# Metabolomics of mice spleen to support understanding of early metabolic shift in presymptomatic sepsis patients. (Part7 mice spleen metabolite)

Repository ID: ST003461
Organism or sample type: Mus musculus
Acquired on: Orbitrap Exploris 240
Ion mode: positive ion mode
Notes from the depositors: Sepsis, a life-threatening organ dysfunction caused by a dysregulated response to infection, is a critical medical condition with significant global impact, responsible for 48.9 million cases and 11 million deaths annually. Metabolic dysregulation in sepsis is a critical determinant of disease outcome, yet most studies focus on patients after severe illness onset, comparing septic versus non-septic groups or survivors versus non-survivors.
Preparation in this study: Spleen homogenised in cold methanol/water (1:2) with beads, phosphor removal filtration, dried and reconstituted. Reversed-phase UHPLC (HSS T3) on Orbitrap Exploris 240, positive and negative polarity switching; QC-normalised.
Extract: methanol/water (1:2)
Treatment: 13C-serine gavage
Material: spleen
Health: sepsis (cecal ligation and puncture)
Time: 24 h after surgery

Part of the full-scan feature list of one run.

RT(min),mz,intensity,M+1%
7.03,829.181,6.1e5,-
7.03,774.815,5.8e5,81
7.03,549.460,5.3e5,148
7.03,768.086,5.0e5,-
7.03,316.223,4.8e5,-
7.03,737.434,4.2e5,-
7.03,758.844,3.9e5,-
7.03,933.767,3.5e5,-
7.03,670.134,3.4e5,-
7.03,774.313,3.2e5,-
7.03,588.834,3.0e5,-
7.05,276.126,7.2e5,-
7.05,299.140,6.9e5,-
7.05,496.829,4.7e5,-
7.05,376.224,4.5e5,-
7.05,69.070,3.5e5,-
7.05,501.211,3.5e5,-
7.06,342.239,1.1e6,-
7.06,203.121,7.1e5,-
7.06,730.875,5.0e5,-
7.06,803.660,4.3e5,-
7.06,967.266,3.9e5,-
7.06,213.110,3.6e5,-
7.06,141.091,3.4e5,-
7.07,631.129,2.8e6,-
7.07,630.728,1.9e6,-
7.07,631.330,1.7e6,-
7.07,467.301,1.0e6,47
7.07,631.530,7.9e5,-
7.07,794.154,6.4e5,-
7.07,793.905,4.8e5,-
7.07,325.222,4.7e5,-
7.07,87.602,4.1e5,-
7.07,802.138,3.5e5,-
7.08,443.323,2.1e6,-
7.08,766.057,1.6e6,-
7.08,311.142,1.5e6,-
7.08,919.066,1.3e6,-
7.08,765.890,1.2e6,103
7.08,918.866,1.1e6,-
